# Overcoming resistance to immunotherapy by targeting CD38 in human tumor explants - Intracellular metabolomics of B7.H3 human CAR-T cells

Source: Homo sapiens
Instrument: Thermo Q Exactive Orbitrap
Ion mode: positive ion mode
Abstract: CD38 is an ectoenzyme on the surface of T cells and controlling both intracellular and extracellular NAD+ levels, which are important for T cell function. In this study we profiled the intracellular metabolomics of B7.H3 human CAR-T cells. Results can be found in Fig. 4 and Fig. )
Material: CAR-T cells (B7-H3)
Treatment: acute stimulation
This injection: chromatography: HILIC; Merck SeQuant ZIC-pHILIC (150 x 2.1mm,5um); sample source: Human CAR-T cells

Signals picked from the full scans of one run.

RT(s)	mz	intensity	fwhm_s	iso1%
408	227.087	6.1e6	14	5
408	214.119	3.4e6	18	9
417	202.119	6.4e6	29	8
417	104.071	4.4e6	69	5
420	173.056	9.9e6	12	7
420	195.038	7.3e6	12	7
424	170.093	3.9e6	6	-
425	124.100	8.9e6	5	-
425	280.139	3.0e6	9	12
425	287.088	2.5e6	14	15
426	245.077	7.3e7	9	10
426	155.082	5.9e6	25	10
426	130.050	2.7e6	8	-
427	214.083	2.6e6	7	-
428	256.093	6.5e7	7	11
428	257.077	2.1e7	7	10
428	139.050	1.5e7	7	7
428	230.114	1.2e7	7	10
428	201.087	1.0e7	9	8
428	190.108	5.9e6	8	8
428	127.050	5.0e6	7	-
428	186.040	3.8e6	8	8
428	276.072	3.8e6	8	11
428	358.125	3.4e6	9	16
428	347.109	3.4e6	7	13
428	340.114	2.6e6	9	15
429	88.076	9.0e6	13	4
429	184.108	4.2e6	10	8
431	157.061	5.7e7	8	7
431	118.086	3.9e7	10	6
431	170.093	1.7e7	9	8
431	77.091	1.2e7	9	-
431	72.081	5.0e6	10	6
432	124.100	5.4e7	9	-
433	102.055	5.4e6	7	-
434	278.124	9.7e6	10	14
434	303.083	5.7e6	10	14
434	260.113	2.8e6	10	12
435	120.066	7.8e7	15	5
436	117.074	8.7e6	6	-
442	75.076	1.2e7	8	-
443	122.085	3.2e8	14	0
443	116.071	2.8e8	14	5
443	121.081	1.1e7	9	-
443	70.065	5.6e6	14	6
444	117.074	1.6e7	8	2
447	241.155	3.4e6	16	13
448	175.072	3.1e6	17	10
449	257.077	1.2e7	13	11
451	275.088	7.8e6	36	10
451	279.059	4.3e6	13	13
451	104.071	3.1e6	6	-
453	247.093	2.9e7	15	10
453	256.107	2.5e6	15	-
454	115.039	2.5e6	20	-
455	184.108	5.3e6	17	9
456	256.093	3.7e8	14	11
456	212.103	3.4e7	14	10
456	263.076	2.8e7	20	12
456	118.086	9.7e6	75	-
456	104.071	5.6e6	6	-
456	166.098	4.3e6	24	-
456	257.090	3.6e6	14	-
456	122.082	3.3e6	12	-
457	192.109	7.0e7	13	-
457	182.082	2.7e7	13	9
457	245.066	8.5e6	21	12
457	136.076	7.2e6	13	11
457	165.055	6.1e6	14	11
457	130.068	5.4e6	13	-
457	123.044	2.9e6	13	7
457	156.074	2.9e6	9	-
457	229.155	2.6e6	14	13
457	285.058	2.4e6	21	12
458	145.100	1.7e7	13	-
458	174.085	1.5e7	13	-
458	127.076	2.9e6	13	-
460	187.072	6.0e6	19	10
460	191.105	4.7e6	13	-
461	132.102	7.3e6	22	-
461	170.093	5.1e6	14	6
462	171.077	6.9e6	14	7
463	189.087	1.6e7	14	8
464	104.071	5.1e6	5	-
465	217.082	1.9e7	19	9
465	202.119	9.1e6	16	9
468	206.103	4.6e6	19	-
468	162.105	3.3e6	12	-
471	162.113	4.4e8	10	8
473	160.134	8.0e6	14	10
473	162.106	3.5e6	12	-
475	146.118	4.9e7	14	8
477	144.102	7.8e6	12	9
477	171.113	6.5e6	392	-
477	89.035	4.1e6	10	-
477	263.124	2.8e6	14	13
478	83.061	3.4e6	119	-
479	274.104	9.1e7	19	11
479	185.092	4.5e6	32	11
480	230.114	1.5e7	20	9
482	175.108	5.7e6	14	8
482	156.029	2.7e6	19	7
484	195.038	5.8e6	12	7
484	236.014	2.9e6	32	-
485	155.045	7.8e6	13	6
486	229.082	6.0e6	15	10
487	104.071	6.5e6	52	-
489	219.098	7.8e6	14	9
489	234.077	5.1e6	57	-
491	168.077	5.2e6	13	7
491	74.097	4.8e6	16	5
491	261.108	3.5e6	13	9
491	249.108	2.6e6	34	12
492	232.082	3.9e6	14	10
495	172.067	4.0e7	12	-
495	166.054	2.3e7	12	5
495	154.044	3.9e6	10	-
500	225.048	2.5e6	8	9
501	203.067	2.8e7	9	7
501	185.056	1.0e7	10	8
501	167.045	4.2e6	9	-
501	137.035	3.0e6	9	8
502	187.072	1.3e7	9	7
502	247.093	9.6e6	13	9
502	180.087	2.8e6	21	8
504	214.071	1.8e7	10	10
504	250.092	3.0e6	31	-
505	277.103	1.3e7	17	10
505	247.058	5.6e6	10	7
505	178.071	3.4e6	10	6
507	258.110	8.8e6	12	7
507	229.082	5.3e6	13	10
509	217.082	2.2e7	10	9
509	275.088	4.2e6	13	-
509	403.146	2.8e6	12	15
510	244.082	6.5e7	9	11
510	132.102	1.2e7	46	-
510	155.045	9.2e6	10	8
510	114.092	3.7e6	62	7
510	143.045	2.8e6	10	-
513	212.095	8.0e7	23	8
513	239.139	4.0e6	29	13
513	194.103	2.9e6	28	9
514	319.077	4.8e6	13	-
515	165.087	5.1e7	15	5
515	230.114	4.9e6	16	10
515	191.067	2.7e6	23	-
516	202.035	1.9e7	10	7
516	173.056	2.7e6	23	-
520	219.098	1.1e7	13	9
520	192.051	7.0e6	17	7
520	156.029	4.4e6	17	8
522	302.071	4.0e6	15	-
524	104.107	1.8e7	3	-
524	338.050	4.1e6	15	-
525	340.047	3.5e6	15	-
527	713.067	1.6e7	14	8
527	711.070	1.4e7	14	7
527	717.061	7.3e6	14	7
527	709.073	7.1e6	14	8
527	499.058	4.6e6	14	-
527	446.054	4.0e6	15	-
527	444.057	3.6e6	14	-
527	497.061	3.2e6	14	-
527	501.055	2.9e6	14	-
527	448.051	2.8e6	16	7
530	125.076	1.7e7	7	-
530	120.066	1.4e7	8	5
530	203.066	3.7e6	7	9
530	107.066	2.6e6	8	-
531	165.088	1.5e8	8	-
531	362.084	6.5e7	7	11
531	156.077	3.9e7	8	7
531	440.062	2.1e7	5	16
531	118.079	2.1e7	6	-
531	105.110	1.9e7	5	-
531	361.088	1.6e7	7	-
531	446.160	1.2e7	6	21
531	233.077	1.1e7	7	-
531	110.071	6.8e6	6	5
531	439.065	5.0e6	5	-
531	164.085	4.6e6	8	-
531	550.134	4.4e6	5	20
531	187.069	3.8e6	7	-
531	366.133	2.8e6	11	-
531	164.091	2.6e6	7	-
532	258.110	1.6e9	13	9
532	284.106	1.5e7	8	7
532	184.074	9.1e6	13	5
532	262.103	8.6e6	6	18
532	125.000	5.9e6	11	-
532	259.108	5.7e6	11	-
532	283.110	3.4e6	8	-
532	445.163	3.1e6	6	-
532	255.109	3.0e6	23	-
533	104.107	4.1e8	7	6
533	441.163	3.8e7	13	22
533	336.087	2.3e7	10	9
533	515.214	5.5e6	7	27
536	104.107	4.2e8	14	6
536	280.092	2.6e7	10	9
537	132.077	1.6e8	13	4
537	129.066	5.0e6	5	-
538	94.062	7.7e6	5	-
538	432.144	3.2e6	9	19
539	132.066	4.5e7	16	5
542	94.062	1.0e7	7	-
542	129.066	9.3e6	8	4
542	90.055	6.6e6	13	5
543	211.019	2.8e6	11	-
544	165.088	6.7e7	6	-
544	156.077	1.4e7	12	-
545	275.088	1.2e7	13	11
545	118.086	4.8e6	17	-
545	265.112	3.5e6	27	14
546	273.119	6.4e6	12	10
546	277.103	2.7e6	12	13
547	104.071	4.1e6	10	5
548	132.102	1.6e7	14	-
552	197.092	8.4e6	17	10
552	170.058	7.3e6	12	4
552	348.071	7.2e6	12	12
552	214.119	3.0e6	16	10
553	146.093	1.7e7	12	6
553	169.059	3.3e6	5	7
554	101.071	2.6e6	6	8
557	118.086	5.5e6	19	-
558	147.077	2.9e8	13	6
558	130.050	2.5e8	13	0
558	131.053	1.3e7	13	2
558	84.045	1.1e7	13	5
558	171.077	8.8e6	13	9
558	664.117	7.3e6	13	27
558	228.098	3.3e6	14	13
559	249.108	4.8e7	17	10
561	123.055	6.6e6	17	7
563	126.022	7.4e7	12	2
567	133.061	1.7e7	10	4
567	95.061	8.1e6	28	6
567	112.087	3.4e6	28	6
567	139.087	2.6e6	25	8
568	423.111	1.4e7	10	15
568	90.055	4.0e6	10	4
568	420.108	3.5e6	10	18
569	104.071	1.6e7	6	-
572	263.088	1.9e7	12	11
575	104.071	3.1e7	9	4
575	118.086	7.5e6	22	5
575	87.044	5.3e6	10	4
575	86.060	4.9e6	10	4
575	191.067	2.8e6	37	8
575	144.077	2.7e6	21	6
576	274.104	6.0e6	19	-
577	302.098	5.1e6	16	13
581	132.102	1.7e7	125	-
581	311.095	9.0e6	12	8
581	162.076	4.9e6	14	7
582	308.091	2.4e7	10	11
583	114.092	5.0e6	37	7
583	110.057	4.0e6	6	-
583	330.073	2.7e6	12	13
584	125.071	5.5e6	7	-
584	106.050	3.9e6	9	-
584	399.145	3.6e6	12	15
587	216.063	9.5e6	9	7
587	102.055	6.7e6	7	-
587	213.099	2.7e6	144	13
587	234.077	2.6e6	64	9
588	136.064	4.0e6	5	-
590	84.045	9.3e6	7	5
591	148.061	2.2e8	13	6
591	130.050	6.1e7	13	6
591	154.074	1.8e7	13	-
591	136.064	5.2e6	9	-
592	184.074	7.7e8	13	6
592	102.055	8.1e6	7	4
592	125.071	7.3e6	8	7
592	367.140	6.7e6	8	13
592	125.000	4.3e6	14	-
592	176.103	2.6e6	8	-
592	185.071	2.6e6	14	-
594	262.051	3.6e7	15	3
594	206.056	1.1e7	14	6
595	83.061	3.1e6	268	-
596	84.045	9.4e6	8	-
596	118.086	5.0e6	5	-
598	125.071	7.6e6	14	-
599	118.086	5.5e6	8	-
600	273.119	2.4e7	14	11
600	114.092	3.9e6	237	-
603	134.045	7.2e6	9	5
603	184.108	5.9e6	17	10
603	139.055	4.4e6	9	-
604	230.114	1.2e7	19	10
604	154.098	5.0e6	27	9
606	428.037	9.0e6	13	11
607	321.093	1.0e7	13	12
607	120.066	5.1e6	7	-
610	118.086	5.2e6	8	-
613	489.116	1.2e7	12	18
614	120.066	8.5e6	7	4
616	166.071	2.8e8	21	6
619	120.066	8.0e6	6	-
619	302.098	2.5e6	19	14
620	248.124	6.7e6	20	10
626	230.066	1.2e7	13	10
626	118.086	5.5e6	119	-
629	338.120	2.9e6	21	-
631	231.098	4.4e6	31	12
632	260.077	5.4e6	13	12
632	275.087	2.6e6	19	12
633	241.031	1.3e7	12	6
633	172.108	3.8e6	22	8
634	249.045	1.4e7	12	-
634	155.082	1.4e7	22	7
636	104.071	3.7e6	223	-
642	314.108	6.3e6	13	10
643	207.061	3.4e6	14	7
645	247.140	8.1e6	12	9
645	260.197	2.7e6	15	14
646	172.024	8.6e6	11	7
646	143.045	3.8e6	12	6
647	128.034	1.1e7	12	6
655	347.072	3.0e6	13	-
656	508.004	1.7e7	13	12
656	230.114	5.9e6	23	10
661	340.088	2.6e6	23	11
663	337.172	3.5e7	14	13
668	166.071	9.4e6	5	-
671	184.108	1.8e7	51	9
671	136.062	3.8e6	36	6
673	210.061	2.6e6	9	8
681	203.151	4.9e6	17	8
689	236.124	2.6e6	15	10
693	621.319	2.5e6	36	-
698	710.079	4.1e6	37	-
699	177.087	2.1e7	20	6
699	145.061	2.5e6	20	6
700	709.935	4.5e6	37	5
700	710.222	3.2e6	34	4
700	172.133	2.6e6	200	-
702	709.792	3.2e6	34	-
704	166.071	4.2e6	8	-
711	364.099	3.2e6	15	14
716	347.072	5.1e6	9	12
716	166.071	4.5e6	11	-
716	619.167	3.5e6	12	20
717	307.077	7.7e6	9	11
730	189.160	3.7e6	15	10
739	118.086	5.2e6	11	-
752	230.114	3.1e6	26	10
753	116.071	1.0e7	17	6
753	133.097	8.7e6	17	5
753	115.087	2.6e6	17	6
762	118.086	5.1e6	27	-
763	172.133	2.5e6	40	-
768	161.129	4.6e6	12	7
777	101.071	9.6e6	10	-
780	118.086	5.4e6	66	-
791	101.071	4.0e7	9	-
798	177.087	3.3e7	24	7
798	145.061	3.7e6	19	6
801	101.071	5.9e7	19	5
804	130.086	3.4e6	6	-
807	155.127	1.2e7	6	-
808	246.181	6.8e6	19	12
808	262.140	2.6e6	27	11
813	155.127	2.1e7	6	-
813	130.086	9.1e6	12	6
815	147.113	1.5e7	18	7
816	155.127	2.4e7	8	-
816	137.104	1.2e7	19	-
816	218.186	2.5e6	38	-
817	101.071	3.7e7	14	-
823	100.087	6.6e6	48	-
829	101.071	1.9e7	14	-
839	118.086	4.9e6	5	-
842	118.086	5.3e6	7	-
846	175.119	3.0e8	22	7
846	184.124	4.7e6	23	-
846	176.117	4.5e6	22	6
846	130.098	3.0e6	19	6
846	158.093	2.9e6	23	7
847	185.127	9.6e7	23	0
851	118.086	5.4e6	8	-
856	101.071	3.2e6	12	-
932	119.082	2.9e6	32	-
957	104.071	2.6e6	153	-
978	124.087	8.1e6	5	6
995	124.087	5.2e6	5	-
1002	172.133	3.1e6	34	10
1003	186.222	1.0e7	154	13
1003	118.086	6.3e6	34	-
1003	130.159	3.5e6	34	9
1003	124.087	2.5e6	5	-
1011	124.087	4.4e6	5	7
1019	165.087	7.3e6	10	-
1022	132.102	6.9e6	23	-
1044	124.087	3.4e6	5	6
1044	83.060	2.5e6	13	-
